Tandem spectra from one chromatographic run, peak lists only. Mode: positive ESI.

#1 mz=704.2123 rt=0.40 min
strong (>30%): 365.1056
medium (5-30%): 366.1091 362.0961 163.0596
weak (<5%): 363.0997 353.0925 343.1234 325.1128 281.0708 272.0658 145.0496 127.0387

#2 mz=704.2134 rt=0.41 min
strong (>30%): 365.1056
medium (5-30%): 366.1101 362.0966 353.0919 163.0603
weak (<5%): 363.0993 325.1124 281.0703 272.0644 263.0607 145.0506 127.0385

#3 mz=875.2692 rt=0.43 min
strong (>30%): 362.0969
medium (5-30%): 533.1555 363.1008
weak (<5%): 534.6650 534.1625 533.6600 364.0906 353.0936 281.0681

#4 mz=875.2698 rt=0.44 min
strong (>30%): 362.0964
medium (5-30%): 533.1523 363.0989 353.0939
weak (<5%): 534.1548 533.6550 364.0953 281.0730

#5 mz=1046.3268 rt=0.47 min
strong (>30%): 533.1548 362.0959
medium (5-30%): 534.1545 533.6531 365.1073 363.0995 343.1232 325.1122 163.0603
weak (<5%): 704.2053 702.2408 556.1725 535.1561 534.6638 366.1056 364.0976 360.1505 353.0958 344.1284 145.0517

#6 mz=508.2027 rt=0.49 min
strong (>30%): 166.0866 120.0810
medium (5-30%): 365.1081 167.0906 131.0490 121.0866
weak (<5%): 386.8945 347.0930 298.0676 279.0371 273.0676 204.0881 201.0023 200.0474 191.0385 163.0573 149.0623 149.0313 145.0517 138.0540 104.0553 103.0553

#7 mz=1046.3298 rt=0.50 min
strong (>30%): 533.1543 362.0967
medium (5-30%): 534.1591 533.6572 365.1065 363.0989 325.1141
weak (<5%): 704.7164 587.1636 535.1598 534.6534 366.1149 364.1019 360.1480 344.1295 343.1276 326.1173 163.0614

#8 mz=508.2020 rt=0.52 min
strong (>30%): 166.0856 120.0806
medium (5-30%): 365.1054 149.0593
weak (<5%): 435.0702 337.0954 279.0398 272.0657 261.0280 255.0909 168.0889 167.0878 167.0633 150.0820 131.0466 127.0408 121.0827 118.0681 107.0546 104.1036 103.0552 98.0324

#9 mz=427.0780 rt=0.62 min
strong (>30%): 279.0382 261.0297 201.0056
medium (5-30%): 427.0747 365.1039 353.0528 280.0429 271.9966 245.0606 219.0161 213.0014 207.0181 195.0123 189.0096 182.0321 177.0071 170.9933 146.9407 140.9892 138.0533 117.0187 98.9778

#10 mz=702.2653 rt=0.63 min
strong (>30%): 362.0975 163.0608
medium (5-30%): 365.1038 353.0896 325.1152 272.0645 263.0598 145.0493
weak (<5%): 533.1630 517.0517 363.0953 344.1107 344.0831 343.1218 332.0857 327.1186 326.1151 321.0468 282.0893 281.0687 191.0396 127.0454

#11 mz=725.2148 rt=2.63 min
strong (>30%): 447.1344
medium (5-30%): 636.9608 459.0047 449.1257 448.1356 425.1616 399.0109 371.1349 302.0771 301.0787 279.0857
weak (<5%): 611.0890 547.0383 538.4661 531.0074 491.0538 450.1414 421.0858 365.0574 359.2005 353.1108 324.0749

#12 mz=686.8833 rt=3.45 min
strong (>30%): 572.3241 230.1136 211.1438 183.1487 119.0823
medium (5-30%): 666.3599 622.0313 572.8318 519.2708 514.2854 470.2775 456.2787 448.2351 414.2344 379.1776 365.7063 365.2053 334.1879 282.1824 252.1092 195.0795 110.0681

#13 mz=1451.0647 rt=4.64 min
strong (>30%): 1438.0586 1437.8119 1437.5515 1437.3112 515.3195 305.1880 277.1913
medium (5-30%): 1438.5663 1438.3218 1437.0414 862.4710 552.3137 453.2415 402.2368 354.1780 325.1838 313.2049 306.1885 278.1929 200.1306 183.1481 164.1051

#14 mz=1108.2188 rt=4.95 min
strong (>30%): 345.1779 226.1181
medium (5-30%): 1016.3365 903.4927 819.5838 806.4170 781.4193 780.4216 668.3940 598.2974 555.3131 437.2618 436.2559 354.1804 346.1731 248.1195 244.1333 211.1434 198.1263 183.1479 181.0951 110.0676

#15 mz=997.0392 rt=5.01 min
strong (>30%): 624.3726 480.3200 436.2580 327.1668 323.1724 226.1203 217.1343 211.1439 183.1463
medium (5-30%): 487.2710 453.2442 440.2486 391.2378 342.1914 299.1749 252.1109 198.1251 138.0583 136.0781 131.1198 120.0822 115.0837

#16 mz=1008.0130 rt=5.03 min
strong (>30%): 226.1193 211.1448 198.1213 183.1511
medium (5-30%): 729.4119 624.3623 511.2955 470.2382 453.2441 440.2589 436.2504 422.2455 408.2575 354.1767 340.1642 325.1877 323.1684 282.1808 227.1186 226.1563 115.0879 110.0736

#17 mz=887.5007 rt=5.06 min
strong (>30%): 226.1197 211.1445 183.1486
medium (5-30%): 729.4016 697.3675 604.3350 511.2906 507.2216 453.2450 437.2470 436.2577 323.1687 309.1562 245.1288 227.1203 226.1529 199.1053 198.1214 169.1331 169.0979 115.0849 110.0720

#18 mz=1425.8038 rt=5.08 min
strong (>30%): 624.3658 436.2559 226.1185
medium (5-30%): 1190.9390 1189.9048 946.5236 697.3679 640.3810 631.8809 598.2983 511.2889 470.2438 437.2590 388.1670 342.1842 327.1660 325.1944 323.1711 309.1585 211.1427 198.1228 183.1489

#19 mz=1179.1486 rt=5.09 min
strong (>30%): 436.2547 341.1838 226.1185 211.1431 183.1486
medium (5-30%): 1143.6542 1060.6320 1059.6129 946.5373 905.4898 887.4746 624.3680 598.3143 581.3127 565.3137 533.3070 511.2874 473.7726 448.2321 388.1656 323.1715 198.1281

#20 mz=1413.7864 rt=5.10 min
strong (>30%): 341.1827 226.1194
medium (5-30%): 1411.9586 1408.2528 1408.0846 1246.6833 1245.6927 1245.6526 1059.6078 887.4761 624.3680 533.3075 453.2493 440.2506 436.2522 342.1801 327.1712 323.1694 305.1581 183.1475 136.0735 129.1039

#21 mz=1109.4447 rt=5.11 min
strong (>30%): 436.2578 354.1758 323.1690 226.1180 211.1440 183.1495
medium (5-30%): 1059.6216 946.5313 862.4717 697.3682 625.3715 624.3625 511.2962 473.2563 470.2436 453.2450 437.2560 422.2398 342.1987 327.1669 294.1802 198.1225

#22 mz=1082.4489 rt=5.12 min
strong (>30%): 624.3749 440.2502 436.2536 226.1215 211.1450 183.1485
medium (5-30%): 946.5333 697.3711 598.2944 577.3067 552.3256 511.2864 507.2206 470.2501 453.2383 426.2326 408.2576 323.1728 261.1184 243.1470 226.1524 198.1224

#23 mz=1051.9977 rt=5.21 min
strong (>30%): 323.1737 226.1181 211.1479 203.1212 183.1494
medium (5-30%): 624.3704 598.3004 511.2856 470.2466 453.2557 438.3015 436.2570 408.2609 354.1832 327.1703 325.1908 310.2109 198.1191 197.1273 155.1191 115.0909 110.0690

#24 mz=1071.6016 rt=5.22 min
strong (>30%): 436.2556 354.1772 226.1184 211.1430 183.1484
medium (5-30%): 1059.6185 1016.5752 946.5294 785.4597 729.4170 640.3761 624.3622 511.2903 507.2214 453.2449 437.2610 408.2524 327.1595 323.1683 309.1572 198.1265 169.0978

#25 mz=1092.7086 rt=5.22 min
strong (>30%): 511.2858 436.2542 371.2301 327.1641 286.1394 226.1176 211.1458 183.1525
medium (5-30%): 624.3694 507.2213 470.2546 448.2314 437.2501 381.2096 354.1771 339.2069 323.1730 268.1306 226.1539 204.0848 169.1335 86.0975

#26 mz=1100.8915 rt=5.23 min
strong (>30%): 697.3704 436.2580 226.1187 211.1459 183.1488
medium (5-30%): 785.4409 624.3842 598.3105 511.2878 487.2728 470.2422 453.2444 408.2623 399.2231 381.2142 354.1731 339.1999 286.1405 260.1038 252.1119 227.1274 129.1040

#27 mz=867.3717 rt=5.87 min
strong (>30%): 453.1672
medium (5-30%): 455.1684 454.1728 437.1932
weak (<5%): 741.0294 671.8877 653.0679 636.9919 623.0778 600.7714 551.5374 438.1907 328.8745 328.2195 327.1576 300.1706 261.9055 226.1185 203.1830 193.1306 165.9998 138.0590

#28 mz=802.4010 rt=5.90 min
strong (>30%): 337.2726
medium (5-30%): 684.9900 593.0847 581.3043 556.2982 516.9733 502.8308 478.2919 455.2037 437.1946 370.0547 341.0338 339.2899 338.2794 337.2310 282.0236 264.0328 250.0477 220.0374 182.1259 147.1172 95.0878

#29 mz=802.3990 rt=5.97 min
strong (>30%): 556.3011 337.2743
medium (5-30%): 802.3976 767.3813 766.3770 604.3253 586.3112 568.3002 558.3188 557.3048 539.2847 538.2959 338.2778 294.0711 276.0716 220.0395 206.1048 188.0926 170.0845 152.0710 140.0687 108.0822

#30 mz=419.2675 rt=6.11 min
strong (>30%): 265.1330 247.1216
medium (5-30%): 283.1409 266.1364 248.1255 229.1128 211.0993
weak (<5%): 419.2711 401.2571 270.1399 267.1306 249.1206 230.1111 153.0042

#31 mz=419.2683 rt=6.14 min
strong (>30%): 265.1327 247.1211
medium (5-30%): 283.1431 266.1383 229.1116 211.1026
weak (<5%): 419.2622 401.2556 383.2466 333.0856 267.1309 256.0543 250.1204 248.1277 247.1792 245.0904 230.1143 196.0148 190.0117 181.0380 167.0311 104.0613

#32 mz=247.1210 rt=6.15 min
strong (>30%): 247.1246 229.1091 211.1015
medium (5-30%): 230.9769 211.0652 210.8984 207.0501 190.0800 190.0132 179.0202 167.0246 152.9894 151.9905 137.0231 133.0649 124.0901 115.0341 97.0211

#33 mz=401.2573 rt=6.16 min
strong (>30%): 265.1314 247.1213 229.1113
medium (5-30%): 401.2582 339.4019 335.1819 327.1747 323.2219 301.9360 288.1547 283.1394 276.9141 274.0897 249.1522 236.2126 233.0802 230.1118 211.0974 205.0364 192.9985 192.0221
weak (<5%): 266.1440

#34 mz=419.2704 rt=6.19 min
strong (>30%): 265.1321 247.1198
medium (5-30%): 283.1465 266.1390 229.1149 211.0982 139.1132
weak (<5%): 359.0703 357.2018 353.1687 333.0688 326.1497 314.0320 269.2955 268.8569 265.2955 219.0197 215.9957 196.0683 191.0342 163.9692 149.0157

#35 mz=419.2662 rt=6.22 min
strong (>30%): 265.1327 247.1204
medium (5-30%): 413.0821 401.2621 400.9275 383.2403 380.1332 359.0616 303.3651 284.1580 278.9470 267.1444 248.1253 245.1085 229.1132 211.1006 183.0491 173.1257 136.9302 113.0586 109.1383
weak (<5%): 304.1313

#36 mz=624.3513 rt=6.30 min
strong (>30%): 622.0283
medium (5-30%): 540.0080 337.2729
weak (<5%): 570.3221 558.0151 541.0070 477.9898 475.9930 457.9826 455.9865 415.9723 413.9839 393.9667 351.9573 338.2778 331.9581 329.9626 289.9464 269.9380 234.0515 172.0995 136.0759

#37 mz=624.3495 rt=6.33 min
strong (>30%): 622.0291
medium (5-30%): 540.0053 477.9865 475.9927 337.2723
weak (<5%): 570.3129 558.0139 552.3128 541.0097 455.9873 415.9700 413.9718 393.9707 373.9614 352.9667 338.2747 331.9533 289.9475 234.0547 172.0975 154.0865 136.0753

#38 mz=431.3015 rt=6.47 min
strong (>30%): 349.1918 331.1764 294.1935 293.1641 275.1539 257.1437 223.0481 167.0233
medium (5-30%): 297.2076 294.6975 291.0234 276.1776 258.1494 257.2101 239.1304 224.0530 203.1148 185.0264 183.1774 149.0143 131.0037 112.0283

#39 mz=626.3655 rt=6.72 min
strong (>30%): 623.0324 339.2863
medium (5-30%): 624.0300 622.0305 572.3387 554.3268 541.0185 540.0106 436.9313 411.1634 370.1886 351.1865 345.2015 340.2962 339.1792 333.1761 323.2136 291.1746 272.0764 269.9495 216.0829 172.0999

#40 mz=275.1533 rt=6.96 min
strong (>30%): 275.1541 257.1416
medium (5-30%): 240.1333 239.1326
weak (<5%): 261.1439 260.1716 259.1443 258.1443 248.0779 233.1082 221.1212 217.0655 197.0793 181.0373 171.0295 166.1318 165.0415 151.0678 151.0310 146.9968 127.0086 123.0155

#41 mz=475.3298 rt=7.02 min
strong (>30%): 293.1643 275.1536
medium (5-30%): 294.1647 276.1545 257.1422 239.1306
weak (<5%): 472.3078 461.2216 439.3114 357.1707 355.0655 333.1864 311.1782 300.1727 295.1648 294.1242 287.0130 279.1456 261.9803 258.9182 258.1439 254.0647

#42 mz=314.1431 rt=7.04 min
strong (>30%): 293.1632 275.1515
medium (5-30%): 311.1761 309.1347 276.1549 269.0881 258.1454 257.1436 239.1335 145.0992 121.1118 105.0310
weak (<5%): 279.1573 277.1844 255.1052 227.0800 205.0645 172.0195 135.1161 122.0951 116.9844 91.0539

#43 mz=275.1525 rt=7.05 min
strong (>30%): 275.1533
medium (5-30%): 257.1447 239.1312
weak (<5%): 261.1314 258.1473 243.1214 241.1233 240.1412 240.0829 226.1605 223.1590 221.1316 215.1095 205.0752 187.0280 177.0442 165.9886 165.0529 165.0097 159.0982 156.0853 84.9623

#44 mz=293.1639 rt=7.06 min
strong (>30%): 293.1665 275.1523
medium (5-30%): 276.1574 257.1460 239.1332
weak (<5%): 277.1602 275.3032 274.0846 249.1735 240.1312 220.1790 219.1795 217.1046 195.0072 193.1547 172.1113 139.0396

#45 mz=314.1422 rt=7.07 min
strong (>30%): 293.1643 275.1544 239.1319
medium (5-30%): 311.1776 295.1299 294.1688 279.0370 277.1453 276.1544 271.0988 261.2259 257.1401 255.1032 243.2092 209.0897 189.0044 187.1564 181.1209 179.0532 173.1292 150.9880 82.9825

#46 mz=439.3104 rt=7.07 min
strong (>30%): 293.1636 275.1522
medium (5-30%): 311.1802 276.1555 257.1396 239.1360 220.1619
weak (<5%): 437.1894 331.1963 305.1729 303.0880 298.8520 297.1222 275.3313 258.1530 248.1548 220.9835 216.9964 215.1262 213.0908 140.9973 125.0970

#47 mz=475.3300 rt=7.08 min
strong (>30%): 275.1526
medium (5-30%): 353.1951 294.1754 293.1661 276.1543 275.2178 257.1471 241.1018 239.1336 219.1798 171.0235
weak (<5%): 435.1582 426.9811 402.1589 341.2054 326.0909 295.3289 277.1432 258.1530 245.0197 240.1347 222.9363

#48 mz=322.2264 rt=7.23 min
strong (>30%): 303.1836
medium (5-30%): 304.1860 301.1691 299.1266 285.2461 285.1724 267.1604 223.0455 185.0309 167.0244 149.0109 131.0000 123.1202 112.0290 98.9764
weak (<5%): 286.1846 271.1120 259.0694 247.2402 220.0650 211.2066 173.0162

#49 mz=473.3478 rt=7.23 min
strong (>30%): 377.2205 359.2090 303.1835 223.0485 217.1262 167.0238
medium (5-30%): 378.2263 360.2166 322.7290 322.2238 321.1931 304.1927 285.2406 285.1737 267.1649 241.0588 224.0509 185.0329 149.0130 131.0022 112.0259 95.0822

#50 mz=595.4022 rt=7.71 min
strong (>30%): 335.1898 317.1794
medium (5-30%): 336.1957 318.1817
weak (<5%): 353.1995 339.2929 337.1935 335.2804 319.2095 319.1949 313.2721 301.2052

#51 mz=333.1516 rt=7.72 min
strong (>30%): 317.1792
medium (5-30%): 329.1262 318.1836 297.1376 279.1285 263.0796 257.1067 202.0425 199.0329 189.0052 186.0121 181.0129 179.0363 177.0287 174.9911 169.0143 168.9801 166.9993 154.9980 153.9942 149.0613 131.0021

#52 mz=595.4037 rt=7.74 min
strong (>30%): 335.1903 317.1791
medium (5-30%): 336.1926 318.1808
weak (<5%): 358.2017 357.2279 353.1971 351.2510 341.3205 339.2948 338.2090 337.2168 337.1915 337.1600 319.1816 317.2733 314.2785 313.2798 301.2059

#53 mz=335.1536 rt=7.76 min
strong (>30%): 317.1786
medium (5-30%): 333.1528 318.1835 253.0690 225.0434 197.0077 189.0069 185.0145 184.9882 183.0098 174.9922 172.9910 170.9946 167.0325 157.0172 156.9783 143.0034 142.9787 140.9834 131.0014 126.9800 116.9826

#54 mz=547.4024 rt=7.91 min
strong (>30%): 329.2006 311.1892
medium (5-30%): 330.2038 312.1942 294.1809 293.1805
weak (<5%): 437.7714 392.0105 353.2755 331.2060 313.2013 312.6889 311.3562 311.2473 264.2796 232.9782 217.0467 216.0820 200.0345 187.0215 158.0011 138.1344

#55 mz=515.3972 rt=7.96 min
strong (>30%): 387.2419 350.2577 332.2169 331.2163 313.2029 231.1397 223.0500
medium (5-30%): 406.2616 405.2500 388.2491 351.3562 351.2804 350.7604 313.2768 295.1950 239.2451 235.0293 225.0534 167.0204 149.0155 131.0031 112.0299

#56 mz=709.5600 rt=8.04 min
strong (>30%): 379.2831 353.2684
medium (5-30%): 380.2865 377.2796 365.1084 361.2063 354.2719 343.1943 184.0751 123.1165
weak (<5%): 707.4727 652.4686 430.7339 377.3166 359.2042 355.2704 280.0846 264.2690 196.9743 166.9847 149.0572 83.0851

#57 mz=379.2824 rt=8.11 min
strong (>30%): 379.2827
medium (5-30%): 358.2458 357.2361 355.2157 336.1701 223.1084 204.0320 203.0200 195.0702 189.0068 181.0563 171.0031 132.9964 116.9849
weak (<5%): 377.2249 251.0705 229.0429 199.0191 184.0731 179.0527 148.9876 142.9772

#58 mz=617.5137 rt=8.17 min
strong (>30%): 617.5103 337.1689 335.1687
medium (5-30%): 540.0111 455.9790 353.1803 352.1795 339.2900 339.1644 336.1695 334.1670 333.1562 267.0879 239.0632 189.0042 185.0183 167.0334
weak (<5%): 558.0160 335.2579 235.0987 215.0192 201.0061

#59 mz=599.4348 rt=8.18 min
strong (>30%): 337.2056
medium (5-30%): 355.2165 338.2063 319.1938
weak (<5%): 395.2529 357.2585 357.2156 356.2200 355.0692 348.1569 344.0727 340.2185 339.2796 339.2187 321.2256 321.1998 320.1993 317.1862 310.3140 303.2574 303.2210

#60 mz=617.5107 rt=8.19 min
strong (>30%): 617.5134 337.1694 335.1665
medium (5-30%): 540.0072 477.9924 475.9985 352.9451 352.1824 339.2940 339.2257 339.1728 338.2184 338.1701 337.2096 336.1701 335.2525 334.1693 333.1518 313.2751 226.0474 225.0434 189.0086

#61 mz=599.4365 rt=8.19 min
strong (>30%): 337.2055
medium (5-30%): 355.2162 338.2094 319.1945
weak (<5%): 356.2194 341.1937 339.2392 339.2125 337.4127 321.2225 320.2003 317.1767 186.9482 184.0784

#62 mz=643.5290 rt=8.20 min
strong (>30%): 643.5300
medium (5-30%): 337.2052 155.0195 131.0142
weak (<5%): 531.2570 438.2187 382.2414 367.1209 339.3247 315.1548 266.0671 224.1627 219.9639 198.1288 184.8840 171.0163 135.1175 133.0842

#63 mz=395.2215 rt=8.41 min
strong (>30%): 189.0063 185.0126 176.9878 174.9919 116.9712
medium (5-30%): 213.0427 203.0217 191.0228 191.0019 187.0300 181.0515 173.0122 170.9960 167.0401 161.0126 158.9955 149.0100 143.0002 140.9829 140.0010 134.9971 130.9984

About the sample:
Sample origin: Homo sapiens
MS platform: maXis
Run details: clinical group: healthy; method: positive ESI, C18 RP-UPLC, maXis Impact, 5 uL injection; extract: methanol-water (4:1); material: breast milk
Tags: breast milk, GNPS, SEED CMI
Accession: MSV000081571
